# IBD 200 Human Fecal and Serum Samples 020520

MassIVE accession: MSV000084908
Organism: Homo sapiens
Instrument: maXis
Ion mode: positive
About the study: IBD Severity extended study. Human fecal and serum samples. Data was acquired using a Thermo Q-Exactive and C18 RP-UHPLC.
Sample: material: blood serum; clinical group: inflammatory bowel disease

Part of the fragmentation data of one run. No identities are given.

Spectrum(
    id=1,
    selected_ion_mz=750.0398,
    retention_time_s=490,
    mz=np.array([361.2739, 385.2756, 392.2928, 184.0745, 725.5566, 611.5410, 386.2761, 605.5443, 364.2623, 362.2773, 748.5156, 607.5079, 750.0421, 307.2986, 726.5630, 393.2961, 612.5449, 746.5951]),
    i=np.array([1000, 458, 424, 260, 259, 212, 180, 173, 160, 129, 93, 85, 83, 72, 69, 66, 58, 52])
)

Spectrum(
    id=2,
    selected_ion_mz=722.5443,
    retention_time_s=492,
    mz=np.array([666.4822, 667.4898, 184.0753, 542.4919, 720.5796, 722.5460, 86.0970, 720.4719, 146.9808, 543.4947, 147.1050]),
    i=np.array([1000, 290, 246, 235, 62, 59, 54, 48, 45, 38, 31])
)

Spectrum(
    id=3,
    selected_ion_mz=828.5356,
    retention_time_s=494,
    mz=np.array([184.0749, 773.5095, 649.5159, 146.9827, 828.5430, 774.5043, 771.4912, 647.5007, 86.0975, 648.4995, 650.5208, 772.4948, 666.4882, 810.5237, 627.5222, 645.4908, 628.5289]),
    i=np.array([1000, 189, 178, 121, 107, 94, 89, 68, 67, 63, 56, 54, 47, 41, 31, 31, 30])
)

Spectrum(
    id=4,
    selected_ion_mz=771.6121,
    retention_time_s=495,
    mz=np.array([184.0743, 385.2750, 185.0782, 386.2740, 146.9832]),
    i=np.array([1000, 133, 103, 45, 32])
)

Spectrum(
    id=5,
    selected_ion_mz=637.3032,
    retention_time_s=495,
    mz=np.array([581.2440, 525.1787, 582.2422, 637.3018, 337.0210, 393.0901, 469.1146, 526.1894, 89.0599, 583.2476, 147.1189, 502.3353, 635.4925, 527.1921, 239.0500, 394.0923, 295.1100, 338.0236]),
    i=np.array([1000, 555, 472, 376, 247, 228, 142, 136, 89, 77, 65, 44, 41, 38, 36, 34, 33, 33])
)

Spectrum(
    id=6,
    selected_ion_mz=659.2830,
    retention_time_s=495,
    mz=np.array([659.2852, 184.0727, 86.0962, 616.1778, 99.0460, 330.1862]),
    i=np.array([1000, 104, 64, 50, 48, 40])
)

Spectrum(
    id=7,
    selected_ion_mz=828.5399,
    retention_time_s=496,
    mz=np.array([184.0748, 773.5123, 649.5172, 647.5064, 828.5472, 86.0978, 771.5127, 146.9823, 645.4832, 774.5208, 772.4944, 648.4996, 792.4931, 774.5863, 478.3203, 825.5140]),
    i=np.array([1000, 205, 153, 136, 130, 95, 94, 80, 78, 68, 67, 66, 35, 33, 33, 31])
)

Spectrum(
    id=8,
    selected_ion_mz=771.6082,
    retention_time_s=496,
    mz=np.array([184.0743, 385.2737, 185.0766, 386.2794, 390.2700, 146.9842]),
    i=np.array([1000, 142, 118, 34, 34, 33])
)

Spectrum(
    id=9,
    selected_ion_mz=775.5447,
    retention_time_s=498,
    mz=np.array([184.0743, 385.2744, 597.4851, 721.4714, 146.9821, 575.5046, 386.2757, 502.3243, 185.0780, 390.2780, 86.0979, 598.4912, 731.4955, 722.4810, 387.2818, 633.5192, 478.3291, 133.0998]),
    i=np.array([1000, 289, 272, 252, 189, 138, 77, 59, 50, 50, 47, 43, 41, 40, 40, 37, 35, 33])
)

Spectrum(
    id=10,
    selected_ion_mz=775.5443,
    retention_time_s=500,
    mz=np.array([184.0746, 721.4760, 597.4843, 146.9833, 385.2737, 575.5036, 598.4900, 390.2777, 386.2769, 86.0989, 722.4742, 772.6108, 185.0773, 731.4966, 634.5295]),
    i=np.array([1000, 414, 316, 230, 203, 102, 63, 62, 59, 58, 52, 44, 43, 35, 31])
)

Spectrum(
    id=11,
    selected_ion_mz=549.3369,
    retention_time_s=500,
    mz=np.array([549.3398, 343.1976, 547.3412, 313.2047, 502.3360, 481.2892, 331.2101, 295.1956, 504.3542, 369.2074, 125.0002, 478.3304, 341.1745, 185.0068, 196.9936, 513.3049]),
    i=np.array([1000, 193, 99, 88, 62, 60, 57, 55, 48, 47, 46, 44, 39, 37, 37, 36])
)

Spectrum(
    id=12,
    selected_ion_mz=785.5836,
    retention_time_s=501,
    mz=np.array([184.0745, 782.5636, 146.9827, 783.5673, 185.0782, 723.4916, 599.4989, 785.5860, 781.5554, 724.4974]),
    i=np.array([1000, 130, 82, 66, 64, 64, 60, 47, 33, 33])
)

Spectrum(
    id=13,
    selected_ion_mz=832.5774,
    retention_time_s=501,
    mz=np.array([184.0744, 832.5787, 773.5078, 830.5613, 649.5152, 650.5181, 647.4976, 771.4886, 829.5445, 774.5102, 146.9823, 769.4797, 828.5479, 775.4524, 86.0986, 646.4917, 645.4789, 775.5235]),
    i=np.array([1000, 684, 307, 298, 279, 187, 174, 150, 142, 138, 128, 103, 102, 96, 91, 78, 74, 69])
)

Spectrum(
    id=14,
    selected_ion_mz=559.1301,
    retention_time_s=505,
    mz=np.array([559.1281, 355.0743, 225.0610, 73.0477, 283.1892, 164.0827, 337.2014, 285.0111]),
    i=np.array([1000, 51, 50, 34, 31, 28, 28, 27])
)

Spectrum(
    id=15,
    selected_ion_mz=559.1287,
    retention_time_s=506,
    mz=np.array([559.1303, 184.0775, 357.0687, 223.0675, 281.1732, 225.0475, 478.3153, 345.2284, 282.9131]),
    i=np.array([1000, 67, 58, 47, 42, 39, 39, 34, 33])
)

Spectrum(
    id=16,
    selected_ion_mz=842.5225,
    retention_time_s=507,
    mz=np.array([184.0746, 782.5643, 780.5524, 146.9830, 783.5663, 781.5485, 840.5179, 784.5807, 840.5889, 838.6165, 185.0760, 723.4920, 725.5516, 722.4611, 666.4816, 721.4910, 839.5600, 724.5140]),
    i=np.array([1000, 372, 305, 198, 196, 164, 135, 133, 110, 108, 101, 101, 94, 73, 73, 73, 73, 62])
)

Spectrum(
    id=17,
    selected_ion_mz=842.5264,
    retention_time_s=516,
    mz=np.array([184.0746, 782.5642, 780.5520, 840.5933, 783.5650, 840.5026, 838.5516, 781.5524, 839.5733, 185.0786, 839.5250, 838.6188, 784.5748, 723.4973, 722.4855, 89.0602, 103.0755, 842.5351]),
    i=np.array([1000, 259, 208, 162, 145, 137, 121, 110, 109, 107, 87, 84, 71, 65, 61, 43, 42, 42])
)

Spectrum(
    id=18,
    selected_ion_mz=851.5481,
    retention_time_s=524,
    mz=np.array([184.0742, 782.5567, 780.5438, 133.0867, 783.5638, 146.9801, 723.4753, 781.5396, 478.3236, 666.4927, 131.0873, 848.5518, 721.4641, 794.6009, 147.1027, 508.4751, 724.4951, 277.9641]),
    i=np.array([1000, 214, 210, 161, 111, 110, 106, 70, 69, 60, 52, 51, 44, 44, 43, 43, 40, 40])
)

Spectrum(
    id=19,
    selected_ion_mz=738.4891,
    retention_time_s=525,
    mz=np.array([184.0738, 601.5190, 602.5237, 133.0869, 735.5635, 185.0810, 164.0120, 603.5337, 89.0598, 695.4663, 238.1558, 247.2469, 478.3341, 263.2406, 195.1118]),
    i=np.array([1000, 701, 214, 75, 73, 73, 63, 60, 49, 47, 41, 38, 35, 31, 30])
)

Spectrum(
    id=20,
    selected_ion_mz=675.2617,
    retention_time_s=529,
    mz=np.array([675.2643, 407.1414, 184.0755, 89.0613, 133.0851, 563.3543, 103.0777, 515.4716, 409.1478, 431.2657, 367.8955, 163.1020, 358.2316, 615.3441]),
    i=np.array([1000, 334, 258, 95, 71, 68, 46, 43, 42, 41, 41, 38, 36, 36])
)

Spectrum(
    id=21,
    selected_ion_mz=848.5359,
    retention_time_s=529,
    mz=np.array([184.0741, 782.5700, 783.5792, 780.5418, 781.5465, 86.0987, 146.9821, 173.0984, 585.5223, 784.5860, 725.5587, 846.6136, 788.5916, 649.4165, 504.3416, 601.5231, 87.0457, 87.0832]),
    i=np.array([1000, 379, 171, 156, 109, 93, 63, 60, 58, 56, 55, 54, 54, 52, 50, 50, 49, 49])
)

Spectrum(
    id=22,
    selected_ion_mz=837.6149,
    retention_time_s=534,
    mz=np.array([184.0742, 492.4756, 236.2352, 493.4769, 185.0772, 833.5804, 776.5893, 835.6616, 837.6169, 834.5879, 652.6013, 816.5709, 782.5673, 777.4651]),
    i=np.array([1000, 143, 136, 90, 80, 63, 57, 53, 51, 47, 38, 37, 33, 31])
)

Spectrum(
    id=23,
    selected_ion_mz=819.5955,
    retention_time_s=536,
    mz=np.array([184.0745, 185.0787, 815.6985, 819.6064, 816.6940, 816.5734, 817.5721, 759.5081, 817.6946, 815.5621, 815.6369, 133.0885, 757.5090, 756.4846, 186.0786, 806.5624, 805.5541, 224.8077]),
    i=np.array([1000, 160, 137, 137, 109, 76, 72, 70, 56, 52, 51, 40, 37, 34, 34, 34, 33, 33])
)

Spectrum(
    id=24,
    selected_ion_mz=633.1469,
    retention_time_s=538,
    mz=np.array([633.1486, 357.0668, 355.0740, 184.0776, 371.1022, 356.0634, 131.1022, 224.0637, 372.1078, 225.0680, 341.0129, 373.0964, 572.2845, 556.3544, 327.9722, 631.3922, 447.1161, 223.0671]),
    i=np.array([1000, 45, 42, 30, 25, 23, 23, 18, 16, 15, 15, 14, 14, 14, 14, 14, 13, 12])
)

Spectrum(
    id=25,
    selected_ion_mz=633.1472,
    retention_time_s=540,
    mz=np.array([633.1472, 223.0635, 355.0696, 356.0678, 283.0505, 281.0648, 266.9961, 286.0059]),
    i=np.array([1000, 67, 34, 31, 29, 25, 22, 17])
)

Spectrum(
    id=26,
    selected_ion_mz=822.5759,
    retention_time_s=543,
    mz=np.array([184.0747, 818.5865, 819.6038, 820.6162, 804.5484, 806.5706, 805.5548, 820.5701, 808.5808, 185.0766, 133.0846, 761.5406, 810.5868, 768.5719, 759.5043, 809.5824, 171.1323, 552.8166]),
    i=np.array([1000, 233, 172, 165, 133, 117, 110, 106, 93, 80, 57, 47, 47, 40, 39, 32, 32, 31])
)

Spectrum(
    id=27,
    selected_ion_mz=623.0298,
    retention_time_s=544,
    mz=np.array([623.0298, 540.0049, 477.9907, 558.0150, 393.9689, 475.9888, 455.9899, 541.0114, 415.9708, 413.9817, 331.9579, 289.9489, 290.9287, 457.9783, 478.9906, 559.0205, 291.9392, 351.9611]),
    i=np.array([1000, 820, 215, 197, 164, 144, 123, 104, 95, 79, 78, 73, 58, 48, 45, 41, 40, 37])
)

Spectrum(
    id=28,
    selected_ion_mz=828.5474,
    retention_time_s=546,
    mz=np.array([184.0742, 828.5489, 645.4802, 769.4736, 770.4770, 646.4855, 146.9819, 773.5068, 185.0767, 623.4989, 649.5099, 771.4840, 774.5064, 647.4907, 86.0975]),
    i=np.array([1000, 543, 365, 317, 201, 119, 102, 73, 63, 56, 51, 45, 41, 39, 37])
)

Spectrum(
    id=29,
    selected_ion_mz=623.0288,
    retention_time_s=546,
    mz=np.array([623.0295, 540.0055, 477.9898, 558.0173, 541.0006, 475.9995, 455.9872, 415.9720, 413.9789, 393.9712, 331.9534, 351.9596, 602.0210, 559.0132, 289.9423]),
    i=np.array([1000, 838, 280, 266, 135, 114, 98, 80, 76, 68, 63, 49, 47, 36, 34])
)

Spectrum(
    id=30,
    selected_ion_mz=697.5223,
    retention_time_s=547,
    mz=np.array([514.4595, 638.4501, 697.5247, 639.4571, 515.4626, 86.0972, 184.0751, 146.9839, 640.4520, 339.2861, 474.4716, 516.4578, 358.2148]),
    i=np.array([1000, 934, 599, 596, 402, 165, 126, 122, 69, 60, 46, 45, 36])
)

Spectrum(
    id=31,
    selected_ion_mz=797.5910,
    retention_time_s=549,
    mz=np.array([184.0745, 794.5922, 795.5839, 185.0788, 786.5911, 793.5945]),
    i=np.array([1000, 115, 91, 74, 40, 34])
)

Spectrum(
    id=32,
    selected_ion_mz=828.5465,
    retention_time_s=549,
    mz=np.array([828.5469, 184.0740, 769.4731, 645.4828, 770.4764, 146.9831, 646.4884, 86.0964, 771.4799, 623.4946, 647.4964, 185.0778, 649.5106, 773.5140, 624.5030, 772.4806, 650.5090]),
    i=np.array([1000, 809, 691, 615, 321, 289, 273, 91, 86, 79, 63, 60, 57, 53, 45, 39, 37])
)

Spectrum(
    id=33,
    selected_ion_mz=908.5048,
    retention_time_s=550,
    mz=np.array([305.9807, 908.5032, 184.0736, 906.4863, 306.9803, 303.9862, 283.0226, 808.5834, 147.1007, 828.5434, 829.5529, 768.5665, 307.9758, 383.1625, 102.0958, 804.5521]),
    i=np.array([1000, 770, 260, 250, 146, 137, 102, 95, 73, 71, 71, 68, 64, 63, 61, 55])
)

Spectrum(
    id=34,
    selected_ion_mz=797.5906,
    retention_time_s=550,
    mz=np.array([184.0744, 794.5927, 795.5799, 185.0780, 797.5967, 795.6131, 793.5923]),
    i=np.array([1000, 144, 79, 75, 71, 68, 37])
)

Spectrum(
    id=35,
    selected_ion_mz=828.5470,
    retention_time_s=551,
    mz=np.array([184.0744, 828.5510, 769.4740, 645.4824, 770.4796, 646.4849, 146.9836, 647.4921, 623.5026, 86.0989, 771.4801, 773.5063, 185.0766, 624.5101, 649.5075, 772.4849, 550.3289]),
    i=np.array([1000, 866, 728, 719, 312, 293, 285, 139, 119, 90, 83, 69, 49, 40, 35, 33, 31])
)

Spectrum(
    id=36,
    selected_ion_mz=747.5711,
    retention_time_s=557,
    mz=np.array([184.0746, 744.5515, 745.5530, 361.2722, 747.5752, 390.2796, 185.0794, 609.5209, 603.5325, 605.5519, 743.5785, 610.5215, 387.2944, 362.2778]),
    i=np.array([1000, 342, 171, 140, 84, 61, 60, 51, 40, 40, 35, 33, 33, 31])
)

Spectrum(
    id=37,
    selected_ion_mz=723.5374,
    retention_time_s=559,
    mz=np.array([664.4678, 540.4752, 723.5333, 665.4700, 585.5220, 337.2726, 184.0747, 361.2750, 541.4761, 86.0979, 146.9825, 542.4899, 679.4578, 666.4777, 164.0074, 362.2779, 330.2760, 89.0616]),
    i=np.array([1000, 874, 615, 508, 431, 372, 362, 318, 311, 214, 214, 167, 163, 144, 115, 105, 96, 83])
)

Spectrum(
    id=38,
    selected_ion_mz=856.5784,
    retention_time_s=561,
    mz=np.array([856.5765, 184.0745, 797.5022, 673.5198, 854.5625, 671.5074, 795.4913, 798.5085, 796.4843, 674.5184, 146.9835, 675.5322, 672.5080, 799.5013, 651.5325, 103.0778, 790.5666, 853.7103]),
    i=np.array([1000, 956, 852, 627, 619, 350, 346, 302, 241, 240, 208, 189, 157, 117, 109, 104, 102, 84])
)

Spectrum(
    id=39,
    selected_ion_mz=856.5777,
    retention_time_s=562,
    mz=np.array([184.0740, 856.5795, 797.5066, 673.5198, 854.5607, 798.5130, 674.5195, 146.9820, 671.4969, 795.4871, 799.5161, 796.4944, 672.4929, 86.0971, 651.5261, 675.5173, 676.5375, 601.4924]),
    i=np.array([1000, 907, 749, 562, 417, 317, 306, 305, 234, 198, 124, 119, 111, 106, 101, 79, 67, 58])
)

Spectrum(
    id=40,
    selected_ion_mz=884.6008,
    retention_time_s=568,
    mz=np.array([884.6017, 283.0183, 184.0725, 305.9819, 283.9990, 627.5238, 816.5758, 882.4983, 603.5442, 133.0865, 191.1288, 757.5162, 147.1014, 187.1178, 829.5114, 817.5894, 881.4489, 633.5331]),
    i=np.array([1000, 113, 55, 52, 45, 39, 30, 29, 23, 20, 18, 16, 16, 16, 16, 15, 14, 13])
)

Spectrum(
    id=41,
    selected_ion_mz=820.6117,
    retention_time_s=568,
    mz=np.array([184.0743, 817.5829, 816.5778, 757.5110, 185.0773, 758.5173, 818.5933, 146.9831, 633.5215, 759.5224, 305.9806]),
    i=np.array([1000, 126, 112, 106, 74, 74, 52, 51, 45, 42, 32])
)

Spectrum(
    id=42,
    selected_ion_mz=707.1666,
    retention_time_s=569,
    mz=np.array([184.0739, 707.1672, 185.0778, 186.0793, 357.0654, 223.0642]),
    i=np.array([1000, 484, 169, 55, 36, 31])
)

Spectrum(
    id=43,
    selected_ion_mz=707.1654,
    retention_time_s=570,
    mz=np.array([184.0742, 707.1664, 185.0790, 186.0778]),
    i=np.array([1000, 637, 145, 47])
)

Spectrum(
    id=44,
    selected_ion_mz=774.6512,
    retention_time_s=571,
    mz=np.array([184.0743, 772.5811, 185.0778, 774.6497, 770.5795, 771.5840, 387.2919]),
    i=np.array([1000, 522, 85, 62, 61, 48, 38])
)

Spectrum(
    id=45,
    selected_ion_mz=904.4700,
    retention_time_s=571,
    mz=np.array([305.9824, 904.4735, 184.0741, 835.6503, 306.9835, 101.0965, 303.9860, 901.3658, 185.0750, 833.5847, 307.9844, 832.5745, 283.0188, 246.9119, 293.1359, 526.1678, 145.1074, 902.4860]),
    i=np.array([1000, 442, 153, 107, 85, 68, 63, 58, 53, 52, 51, 47, 46, 42, 41, 41, 41, 41])
)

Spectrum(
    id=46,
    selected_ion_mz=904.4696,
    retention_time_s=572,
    mz=np.array([305.9838, 904.4740, 902.4797, 306.9808, 804.5473, 802.5388, 89.0599, 303.9855, 284.0057, 518.3185, 835.6486, 288.9824, 603.2530, 184.0711, 759.4530, 886.4800, 283.0183, 808.5613]),
    i=np.array([1000, 688, 115, 105, 89, 81, 75, 69, 62, 58, 58, 57, 57, 55, 51, 49, 47, 47])
)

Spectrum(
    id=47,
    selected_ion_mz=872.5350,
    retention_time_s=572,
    mz=np.array([804.5486, 805.5520, 184.0742, 808.5765, 809.5826, 745.4741, 806.5609, 749.5062, 621.4858, 87.0471, 622.4798, 478.3275, 813.5725, 269.2226, 748.4745, 869.5906, 757.4953, 185.0757]),
    i=np.array([1000, 647, 535, 504, 230, 216, 183, 123, 121, 109, 103, 84, 79, 74, 71, 70, 69, 64])
)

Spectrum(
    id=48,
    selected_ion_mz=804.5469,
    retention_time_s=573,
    mz=np.array([184.0741, 804.5479, 621.4845, 745.4747, 146.9829, 622.4860, 746.4787, 625.5170, 749.5064, 747.4833, 599.5029, 86.0979, 623.4913, 185.0767, 603.5320, 313.2749, 750.5070]),
    i=np.array([1000, 688, 567, 519, 265, 230, 212, 105, 105, 94, 90, 75, 74, 56, 35, 35, 33])
)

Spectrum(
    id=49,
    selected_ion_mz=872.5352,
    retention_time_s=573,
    mz=np.array([804.5469, 184.0741, 805.5464, 745.4791, 808.5812, 806.5620, 809.5830, 621.4844, 746.4796, 749.4929, 816.5834, 622.5073, 526.3340, 146.9841, 809.6589, 133.0878, 622.4653, 259.1649]),
    i=np.array([1000, 485, 472, 276, 252, 245, 115, 112, 111, 103, 89, 75, 62, 61, 59, 55, 52, 47])
)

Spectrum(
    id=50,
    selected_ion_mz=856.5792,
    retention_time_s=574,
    mz=np.array([856.5803, 673.5115, 184.0744, 797.5032, 804.5490, 799.5170, 146.9850, 798.4988, 854.5573, 674.5248, 651.5306, 675.5395, 671.4979, 185.0788, 599.4992, 795.4780, 854.7102, 800.5218]),
    i=np.array([1000, 528, 521, 422, 239, 233, 199, 194, 187, 149, 113, 94, 83, 70, 65, 64, 61, 60])
)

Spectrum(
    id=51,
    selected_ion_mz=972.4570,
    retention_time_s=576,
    mz=np.array([804.5538, 805.5513, 745.4786, 806.5581, 808.5851, 749.5000, 621.4795, 835.6637, 625.5182]),
    i=np.array([1000, 455, 155, 141, 105, 57, 54, 48, 46])
)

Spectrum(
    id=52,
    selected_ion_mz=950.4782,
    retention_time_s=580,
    mz=np.array([184.0744, 782.5682, 804.5507, 783.5726, 808.5741, 805.5460, 809.5814, 806.5537, 786.6011, 305.9776, 780.5552, 745.4824, 948.4921, 905.4573, 946.4705, 810.5795, 381.1535, 906.4666]),
    i=np.array([1000, 517, 401, 342, 233, 231, 168, 167, 94, 91, 81, 77, 68, 63, 60, 57, 56, 56])
)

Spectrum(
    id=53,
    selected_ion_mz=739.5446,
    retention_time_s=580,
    mz=np.array([184.0748, 361.2735, 185.0780, 378.2679]),
    i=np.array([1000, 136, 48, 32])
)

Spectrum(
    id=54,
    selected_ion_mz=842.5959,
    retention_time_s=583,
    mz=np.array([184.0738, 185.0749, 842.5917, 838.6264, 186.0819, 146.9817, 786.4659, 804.5428, 661.4788, 839.5447, 785.4622, 655.5515, 808.5867, 662.4923, 783.4893, 783.5328, 89.0595, 227.1240]),
    i=np.array([1000, 122, 118, 96, 87, 59, 58, 54, 49, 48, 47, 47, 45, 43, 43, 42, 41, 41])
)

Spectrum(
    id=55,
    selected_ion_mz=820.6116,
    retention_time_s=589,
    mz=np.array([184.0740, 817.5816, 816.5740, 185.0781, 757.5165, 820.6179, 758.5101, 804.5396, 818.6014, 86.0971, 146.9829]),
    i=np.array([1000, 106, 104, 94, 91, 89, 67, 46, 38, 37, 36])
)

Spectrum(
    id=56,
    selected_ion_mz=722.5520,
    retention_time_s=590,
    mz=np.array([184.0737, 722.5507, 363.2869, 337.2709, 185.0757, 364.2906, 685.4433, 664.4673, 540.4668, 364.2575, 719.5746, 121.1019, 585.5309, 339.2842, 279.2542]),
    i=np.array([1000, 804, 282, 192, 136, 103, 82, 56, 49, 48, 43, 42, 41, 39, 30])
)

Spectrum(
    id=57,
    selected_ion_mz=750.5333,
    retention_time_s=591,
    mz=np.array([184.0737, 363.2896, 185.0760, 750.5435, 609.4906, 364.2924, 571.4662, 361.2702, 695.4632, 337.2712, 390.2788, 612.5400, 146.9839, 89.0592, 362.2794, 705.4865, 607.5069, 610.4902]),
    i=np.array([1000, 317, 150, 122, 116, 105, 105, 96, 94, 90, 82, 81, 77, 75, 75, 74, 72, 65])
)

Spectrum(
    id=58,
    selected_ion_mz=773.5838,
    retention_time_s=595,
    mz=np.array([184.0739, 628.5338, 629.5402, 185.0769, 385.2721, 773.5851, 342.3102, 341.3037]),
    i=np.array([1000, 179, 89, 77, 62, 40, 40, 33])
)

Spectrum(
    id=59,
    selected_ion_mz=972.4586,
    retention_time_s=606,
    mz=np.array([804.5428, 805.5545, 808.5790, 806.5578, 830.5542, 809.5871, 831.5692, 746.4841, 799.5284, 810.5839, 832.5905, 622.4844, 745.4865, 749.5064, 831.6886, 184.0759, 539.2604]),
    i=np.array([1000, 484, 415, 224, 220, 160, 145, 109, 107, 101, 96, 94, 79, 72, 69, 66, 53])
)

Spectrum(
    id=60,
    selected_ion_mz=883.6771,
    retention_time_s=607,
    mz=np.array([453.3317, 454.3373, 305.9828, 453.2099, 711.5296, 283.0201, 187.0384, 455.3419, 831.5536, 881.4749, 830.5599, 820.5203, 755.5323, 161.1200, 152.0482, 455.2699, 583.5095, 804.5631]),
    i=np.array([1000, 222, 139, 119, 95, 90, 80, 76, 74, 71, 65, 61, 56, 55, 49, 49, 49, 47])
)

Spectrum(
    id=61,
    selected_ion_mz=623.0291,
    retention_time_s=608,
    mz=np.array([623.0276, 540.0042, 558.0161, 477.9870, 393.9716, 475.9954, 455.9866, 262.2525, 413.9722, 331.9519, 415.9742, 541.0094, 289.9424, 391.9832, 457.9904, 291.9384, 329.9586]),
    i=np.array([1000, 913, 367, 324, 214, 178, 164, 153, 113, 112, 105, 96, 57, 52, 45, 45, 43])
)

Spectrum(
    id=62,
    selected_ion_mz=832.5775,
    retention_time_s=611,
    mz=np.array([184.0741, 832.5733, 830.5606, 771.4910, 647.4962, 649.5135, 773.5049, 146.9839, 772.4915, 648.5007, 650.5229, 774.5099, 776.5839, 86.0965, 625.5172, 185.0778, 651.5193, 775.5164]),
    i=np.array([1000, 609, 607, 415, 388, 317, 298, 282, 225, 149, 129, 100, 92, 84, 67, 66, 41, 41])
)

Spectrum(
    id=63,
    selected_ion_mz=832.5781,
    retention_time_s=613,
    mz=np.array([184.0741, 832.5769, 830.5626, 773.5045, 771.4888, 649.5174, 647.5000, 146.9820, 772.4901, 650.5165, 648.5063, 774.5054, 86.0974, 627.5265, 776.5924, 625.5203, 775.5153, 651.5167]),
    i=np.array([1000, 812, 650, 550, 508, 484, 427, 351, 238, 230, 201, 200, 103, 98, 97, 79, 66, 65])
)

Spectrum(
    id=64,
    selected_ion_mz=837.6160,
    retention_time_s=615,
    mz=np.array([184.0736, 834.5870, 833.5858, 774.5134, 776.5925, 775.5163, 650.5171, 835.6575, 185.0773, 86.0991, 837.6190, 777.5865, 651.5173, 146.9849, 652.5998]),
    i=np.array([1000, 214, 209, 141, 113, 94, 93, 88, 84, 59, 59, 51, 43, 40, 37])
)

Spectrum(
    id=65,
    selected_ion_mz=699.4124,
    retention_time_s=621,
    mz=np.array([184.0744, 699.4084, 164.0803, 697.5222, 153.0503, 697.3433, 123.0432, 295.1502, 219.0993, 643.5711, 337.2730, 351.1698]),
    i=np.array([1000, 538, 72, 71, 63, 61, 56, 56, 55, 53, 50, 46])
)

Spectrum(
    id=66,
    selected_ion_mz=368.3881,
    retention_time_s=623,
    mz=np.array([368.3891, 88.0761, 116.1062, 102.0921, 237.1112, 284.3009, 104.0448, 74.0639, 183.0671, 111.0788, 186.1866, 121.1001, 154.1020, 81.0701, 209.0773, 200.2054]),
    i=np.array([1000, 108, 69, 64, 54, 48, 47, 46, 42, 39, 39, 35, 34, 33, 32, 31])
)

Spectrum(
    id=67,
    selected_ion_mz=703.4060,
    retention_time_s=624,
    mz=np.array([184.0739, 671.3831, 672.3798, 701.4157, 355.0677, 685.3997, 701.5401, 645.3655, 185.0753, 700.5920, 483.2255, 381.1995, 646.3738, 686.3959, 331.2398, 367.1817, 673.3906, 245.1151]),
    i=np.array([1000, 405, 226, 142, 99, 87, 77, 74, 65, 56, 52, 49, 49, 47, 45, 44, 44, 42])
)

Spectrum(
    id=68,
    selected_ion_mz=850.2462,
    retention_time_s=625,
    mz=np.array([355.0690, 371.1005, 356.0712, 429.0856, 445.1180, 357.0687, 372.0998, 223.0630, 299.0638, 297.0836, 373.0984, 281.0508, 431.0847, 359.0282, 430.0904, 341.0160, 184.0715, 446.1175]),
    i=np.array([1000, 776, 460, 420, 271, 208, 201, 197, 159, 137, 134, 127, 123, 122, 107, 97, 94, 87])
)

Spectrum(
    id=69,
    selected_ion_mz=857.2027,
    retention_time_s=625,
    mz=np.array([855.2004, 857.2005, 357.0631, 372.1023, 355.0670, 804.5471, 797.5170, 184.0748, 431.0799, 374.0983, 373.0945, 223.0648, 375.0951, 854.5638, 305.9820, 146.9803, 432.0804, 301.0742]),
    i=np.array([1000, 624, 162, 127, 118, 88, 72, 65, 60, 57, 56, 50, 49, 46, 45, 42, 39, 37])
)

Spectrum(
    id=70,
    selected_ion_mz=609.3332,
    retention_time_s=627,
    mz=np.array([609.3325, 268.3015, 355.0681, 333.1758, 340.3551, 607.3571, 95.0850, 124.0493, 223.0977, 281.1025, 379.1701, 607.3141, 66.0855, 377.1176, 606.3652, 296.3389]),
    i=np.array([1000, 91, 74, 67, 63, 63, 53, 52, 44, 43, 42, 42, 40, 38, 37, 35])
)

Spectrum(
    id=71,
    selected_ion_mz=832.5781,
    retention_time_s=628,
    mz=np.array([184.0737, 832.5802, 773.5066, 649.5217, 146.9826, 830.5679, 650.5225, 771.4902, 647.5015, 774.4958, 651.5218, 772.4912, 775.5195, 185.0764, 237.1097]),
    i=np.array([1000, 360, 202, 151, 114, 114, 83, 81, 77, 65, 53, 52, 41, 31, 31])
)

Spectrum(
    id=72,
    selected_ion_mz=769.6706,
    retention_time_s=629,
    mz=np.array([184.0739, 769.6686, 625.5037, 627.5270, 624.5020, 185.0772, 628.5319, 341.3054, 626.5176, 179.0008, 164.9847, 767.5349]),
    i=np.array([1000, 244, 174, 165, 84, 71, 59, 43, 42, 38, 36, 31])
)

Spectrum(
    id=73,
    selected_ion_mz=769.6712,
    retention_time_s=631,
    mz=np.array([184.0740, 625.5073, 627.5338, 185.0780, 769.6712, 624.5076, 179.0000, 341.3037, 623.5040, 628.5446]),
    i=np.array([1000, 151, 108, 77, 76, 64, 49, 42, 36, 31])
)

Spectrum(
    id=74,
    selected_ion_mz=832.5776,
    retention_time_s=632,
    mz=np.array([832.5762, 773.5057, 649.5101, 184.0740, 650.5187, 146.9827, 774.5114, 830.5631, 647.4963, 772.4944, 771.4857, 648.5056, 627.5354, 775.5093, 86.0972, 662.4686, 661.4796, 628.5275]),
    i=np.array([1000, 818, 567, 480, 447, 343, 342, 276, 222, 185, 164, 121, 116, 99, 99, 75, 52, 47])
)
